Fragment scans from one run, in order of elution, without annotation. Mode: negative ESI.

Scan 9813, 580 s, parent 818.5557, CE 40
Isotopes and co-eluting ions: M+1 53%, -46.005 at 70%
peak_mz	Abundance
737.191	35
487.500	26
343.763	25
301.017	48
300.974	100
229.913	25
179.979	26
84.101	23

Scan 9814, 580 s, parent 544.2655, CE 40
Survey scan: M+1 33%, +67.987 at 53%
peak_mz	Abundance
544.265	100
476.285	12
340.206	10
301.002	56
293.019	8
221.216	10
152.995	81
148.090	8
78.958	64

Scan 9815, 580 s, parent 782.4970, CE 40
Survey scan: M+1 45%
peak_mz	Abundance
748.301	48
300.977	100
279.237	56
264.871	42
255.234	65
245.991	46
88.004	45

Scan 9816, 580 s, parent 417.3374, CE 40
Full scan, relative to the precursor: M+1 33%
peak_mz	Abundance
417.339	100
399.334	9
376.991	5
331.267	7
301.005	21
300.963	7
281.251	5
223.003	3
102.956	3

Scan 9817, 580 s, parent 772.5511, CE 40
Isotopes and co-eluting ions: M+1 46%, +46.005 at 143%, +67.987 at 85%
peak_mz	Abundance
709.684	44
610.606	36
480.311	65
448.296	28
300.987	100
277.220	65
255.235	70
241.112	30
221.745	64
177.856	33
101.876	27
97.036	28
68.029	30

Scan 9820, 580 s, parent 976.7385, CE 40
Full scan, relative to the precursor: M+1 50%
peak_mz	Abundance
976.739	64
619.567	9
535.848	8
359.833	8
300.983	22
279.233	100
255.233	37
216.063	69
210.183	8
78.958	19

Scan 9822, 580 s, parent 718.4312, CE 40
peak_mz	Abundance
658.412	31
300.987	46
279.235	34
215.220	60
215.193	100
212.875	14
171.104	36

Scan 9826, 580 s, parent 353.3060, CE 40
peak_mz	Abundance
353.306	100
335.301	5
332.988	3
301.016	8
300.974	18
266.989	3
264.993	5
216.947	8
148.958	11
120.962	7
116.929	10
115.920	3
99.925	5
97.032	3
96.960	11

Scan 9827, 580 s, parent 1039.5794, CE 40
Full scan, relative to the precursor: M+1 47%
peak_mz	Abundance
1015.776	24
710.142	54
554.998	26
453.091	24
441.392	21
301.016	64
300.971	100
291.165	34
190.101	37
155.941	23

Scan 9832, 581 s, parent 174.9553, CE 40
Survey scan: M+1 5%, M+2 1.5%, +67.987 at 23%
peak_mz	Abundance
174.955	16
160.976	6
146.960	100
118.965	32

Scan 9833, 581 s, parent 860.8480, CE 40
peak_mz	Abundance
710.241	32
528.361	15
459.497	16
364.687	15
301.009	73
300.967	33
282.255	32
281.252	42
280.239	27
279.237	42
245.070	13
241.013	28
152.996	38
96.969	20
78.958	100

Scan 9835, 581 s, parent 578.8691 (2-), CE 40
peak_mz	Abundance
559.007	7
518.333	25
374.909	12
369.093	6
306.920	41
300.998	57
293.254	22
254.934	6
238.932	45
170.945	14
152.996	9
149.365	7
112.984	39
102.956	100
87.756	6

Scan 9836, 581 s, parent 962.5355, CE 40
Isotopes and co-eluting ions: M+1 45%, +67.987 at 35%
peak_mz	Abundance
711.112	65
518.545	22
340.103	19
301.011	100
300.967	71
300.243	20
210.784	20

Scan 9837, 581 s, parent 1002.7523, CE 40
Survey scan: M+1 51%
peak_mz	Abundance
1002.749	44
717.794	28
575.483	7
347.031	8
308.991	7
300.983	100
281.252	16
279.232	43
116.881	7
110.851	8

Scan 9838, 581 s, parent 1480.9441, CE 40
peak_mz	Abundance
1061.405	16
773.247	14
712.410	26
513.548	13
480.310	23
401.132	11
301.020	28
300.977	100
255.232	13
104.959	11

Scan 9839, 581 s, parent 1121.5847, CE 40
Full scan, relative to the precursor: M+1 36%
peak_mz	Abundance
787.167	29
323.944	30
301.019	100
300.961	66
227.166	29
221.744	65
144.082	28
140.089	33
135.854	31
112.125	33

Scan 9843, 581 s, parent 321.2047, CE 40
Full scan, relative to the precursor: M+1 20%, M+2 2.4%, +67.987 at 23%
peak_mz	Abundance
321.205	55
253.217	100

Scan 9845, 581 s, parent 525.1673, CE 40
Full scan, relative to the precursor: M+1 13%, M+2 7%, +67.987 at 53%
peak_mz	Abundance
389.197	5
321.205	71
301.009	6
300.973	6
253.217	54
248.963	6
217.176	7
217.151	21
180.974	11
112.985	100

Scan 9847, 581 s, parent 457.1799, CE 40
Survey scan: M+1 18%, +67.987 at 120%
peak_mz	Abundance
421.319	13
321.205	100
303.273	5
300.980	13
253.218	85
214.877	10
214.851	48
180.975	5
152.997	4
118.975	4
112.985	92
109.066	18

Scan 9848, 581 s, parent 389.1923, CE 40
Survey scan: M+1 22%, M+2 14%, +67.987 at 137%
peak_mz	Abundance
349.373	4
348.999	6
328.991	5
321.205	100
300.990	29
253.218	100
214.763	5
112.985	68

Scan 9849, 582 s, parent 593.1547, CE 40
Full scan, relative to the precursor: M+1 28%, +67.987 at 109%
peak_mz	Abundance
457.184	7
389.197	21
321.205	53
304.113	6
301.005	16
253.217	36
248.963	20
214.926	72
180.975	17
125.148	6
112.985	100

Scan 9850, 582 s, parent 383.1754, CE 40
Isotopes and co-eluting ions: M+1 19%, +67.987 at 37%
peak_mz	Abundance
383.175	100
355.183	4
353.165	14
351.153	4
335.157	2
333.143	3
302.991	3
300.982	3
253.220	7
215.004	2
214.965	2
214.927	9
214.891	3
201.010	2
178.965	9
178.949	3
172.978	2
160.976	15
150.954	2
146.962	5
141.875	2
118.965	10
110.974	18
92.995	1

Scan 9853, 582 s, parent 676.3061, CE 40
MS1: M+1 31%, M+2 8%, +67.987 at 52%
peak_mz	Abundance
438.057	8
360.974	7
304.686	7
301.015	8
300.981	12
277.898	8
257.866	7
180.973	14
112.984	100
56.950	8

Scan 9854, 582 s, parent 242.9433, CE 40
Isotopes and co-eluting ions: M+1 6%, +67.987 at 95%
peak_mz	Abundance
215.183	7
174.955	100
146.960	75
118.965	14

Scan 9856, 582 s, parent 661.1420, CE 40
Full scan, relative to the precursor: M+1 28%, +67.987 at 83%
peak_mz	Abundance
551.072	27
517.610	28
300.980	100
152.996	63
125.097	37
112.986	44

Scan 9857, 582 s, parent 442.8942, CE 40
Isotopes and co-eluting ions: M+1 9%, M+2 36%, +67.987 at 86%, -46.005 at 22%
peak_mz	Abundance
345.025	5
306.923	7
300.998	22
238.932	44
214.010	100
170.945	19
121.065	13
112.985	20
102.956	97
100.105	5

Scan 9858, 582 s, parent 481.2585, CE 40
peak_mz	Abundance
256.236	100
255.233	47
224.069	7
78.958	18

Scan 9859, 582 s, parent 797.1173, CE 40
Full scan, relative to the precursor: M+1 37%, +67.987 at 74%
peak_mz	Abundance
709.751	46
650.324	42
300.985	100
300.214	41
201.011	35
89.880	30

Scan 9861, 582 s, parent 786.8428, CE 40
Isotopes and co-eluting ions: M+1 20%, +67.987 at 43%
peak_mz	Abundance
710.265	22
700.601	26
659.009	29
452.404	28
439.279	25
301.040	34
300.982	100
221.749	29
177.209	25
115.036	25

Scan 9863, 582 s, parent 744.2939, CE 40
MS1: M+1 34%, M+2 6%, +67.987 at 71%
peak_mz	Abundance
409.164	8
301.002	29
281.251	15
255.235	8
214.098	24
214.072	100
112.985	44

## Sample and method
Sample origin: Triticum aestivum
Instrument: Thermo Q Exactive HF-X Orbitrap
Study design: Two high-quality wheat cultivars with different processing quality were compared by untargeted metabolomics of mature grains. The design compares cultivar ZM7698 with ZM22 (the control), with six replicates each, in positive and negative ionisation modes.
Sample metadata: method: negative polarity, C18; extract: 80% methanol; strain: Zhoumai 22; material: grain; sample source: wheat grains
Study: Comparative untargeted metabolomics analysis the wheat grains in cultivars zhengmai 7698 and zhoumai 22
